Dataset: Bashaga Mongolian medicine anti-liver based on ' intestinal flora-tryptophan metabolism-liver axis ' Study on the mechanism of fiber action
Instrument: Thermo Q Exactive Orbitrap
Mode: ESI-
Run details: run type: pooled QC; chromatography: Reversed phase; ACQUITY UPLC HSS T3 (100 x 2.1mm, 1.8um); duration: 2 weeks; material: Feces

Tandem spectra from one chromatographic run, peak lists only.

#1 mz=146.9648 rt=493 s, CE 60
58.9574	31
61.9869	999
87.9238	49

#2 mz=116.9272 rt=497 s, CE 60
99.9243	999
100.9245	105
116.9271	121

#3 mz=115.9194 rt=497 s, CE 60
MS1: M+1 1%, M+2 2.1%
99.9243	999
100.9243	34
115.9193	91

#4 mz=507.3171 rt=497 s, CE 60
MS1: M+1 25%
56.9362	924
93.8621	914
188.8130	977
406.2092	999

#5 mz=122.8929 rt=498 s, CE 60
54.0095	777
63.2323	897
70.9426	999
79.5554	935
84.2162	853
118.2471	892

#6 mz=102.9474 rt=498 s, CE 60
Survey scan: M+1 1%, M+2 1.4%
51.9514	126
69.1180	127
74.4086	130
78.5832	141
79.4936	140
79.8633	132
87.8530	148
100.9244	999

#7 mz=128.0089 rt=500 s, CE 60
54.4462	947
59.1870	891
62.2515	791
62.7746	815
73.1429	866
73.9184	848
79.2007	989
83.6542	999
112.4782	946

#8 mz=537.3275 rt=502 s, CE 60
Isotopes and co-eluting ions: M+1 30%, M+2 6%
95.9504	999
172.9620	924
350.0051	880
523.9997	897

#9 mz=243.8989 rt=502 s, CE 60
61.9869	999

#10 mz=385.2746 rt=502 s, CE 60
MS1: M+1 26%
135.0433	999
137.9735	657
227.0596	659
334.7732	654
345.0219	666

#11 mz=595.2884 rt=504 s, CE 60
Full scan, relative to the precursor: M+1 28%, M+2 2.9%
61.9871	83
78.9575	999
81.0391	77
160.2068	79
192.9648	86
347.3069	95
353.4388	101
516.1130	84
520.8199	100

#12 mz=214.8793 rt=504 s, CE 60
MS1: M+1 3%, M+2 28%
50.9379	55
61.9868	364
73.9972	57
99.9244	114
122.8929	547
144.0079	999

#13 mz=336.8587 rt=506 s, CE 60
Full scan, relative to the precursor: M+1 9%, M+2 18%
55.8952	458
58.9574	999
59.0191	428
84.1125	461
87.9238	572
149.8408	609
155.1453	518
198.0772	560

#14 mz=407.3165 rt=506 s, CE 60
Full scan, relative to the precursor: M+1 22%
52.2116	791
54.5923	613
60.6682	850
75.6652	765
117.3198	822
141.7537	927
157.7151	796
163.7679	839
210.2987	895
262.0219	999

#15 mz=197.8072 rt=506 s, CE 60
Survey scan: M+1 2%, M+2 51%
52.9711	42
61.9868	119
160.8414	323
162.8377	999
179.9450	52

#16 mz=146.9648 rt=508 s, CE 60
58.9574	62
61.9869	999
87.9238	111

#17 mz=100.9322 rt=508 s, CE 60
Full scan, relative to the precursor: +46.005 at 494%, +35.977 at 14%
99.9243	999
100.9245	88
100.9321	65
100.9594	33

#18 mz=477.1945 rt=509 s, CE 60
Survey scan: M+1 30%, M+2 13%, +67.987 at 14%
78.9574	999
99.9244	604
116.9272	664
121.9111	120
162.9534	125
206.8025	151
313.1615	152
428.8564	165

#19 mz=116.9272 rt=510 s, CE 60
99.9243	999
100.9245	119
116.9272	128

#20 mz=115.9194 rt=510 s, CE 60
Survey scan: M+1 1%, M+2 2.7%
99.9243	999
100.9245	39
115.9193	102

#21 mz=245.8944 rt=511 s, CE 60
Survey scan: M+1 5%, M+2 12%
61.9869	999
92.3416	28

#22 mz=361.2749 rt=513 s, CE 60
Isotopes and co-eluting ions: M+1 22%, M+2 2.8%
55.6853	144
56.2637	196
66.7031	160
67.5183	177
81.0331	203
92.3416	999
99.9240	166
127.7864	179
209.4984	221
313.1966	175

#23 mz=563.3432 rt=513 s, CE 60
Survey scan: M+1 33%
51.8606	397
53.0351	385
66.1965	407
78.4870	388
92.3430	999
106.2074	388
106.5894	397
138.0835	402
138.6189	385
169.5136	420
177.8764	394
228.3457	513

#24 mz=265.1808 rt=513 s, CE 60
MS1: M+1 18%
64.7364	494
92.3435	999
96.9585	508
134.7307	544
141.8506	566
155.5703	536
195.0333	519

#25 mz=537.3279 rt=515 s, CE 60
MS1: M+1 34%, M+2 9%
96.9583	999
148.8958	832
148.9079	750
176.9342	855
268.3003	914
340.3832	833
390.4132	896
522.4869	873

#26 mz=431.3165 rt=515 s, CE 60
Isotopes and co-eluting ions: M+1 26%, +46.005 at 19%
51.8186	717
55.6105	772
70.2416	768
70.9792	779
83.3127	727
84.7963	799
86.2405	777
86.4095	766
242.3588	999
249.4079	924

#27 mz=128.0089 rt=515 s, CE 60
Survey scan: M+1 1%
52.2262	535
57.6855	504
69.2253	580
76.4833	606
92.3426	999
92.7032	706
108.7695	605
118.5086	637

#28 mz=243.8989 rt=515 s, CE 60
61.9869	999

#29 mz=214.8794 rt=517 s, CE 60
61.9869	101
99.9243	97
144.0080	999
145.0113	92

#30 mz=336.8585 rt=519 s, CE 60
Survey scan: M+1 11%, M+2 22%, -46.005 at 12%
141.8329	769
157.0113	999
183.2141	765
184.9947	936
192.1101	885
259.0369	974
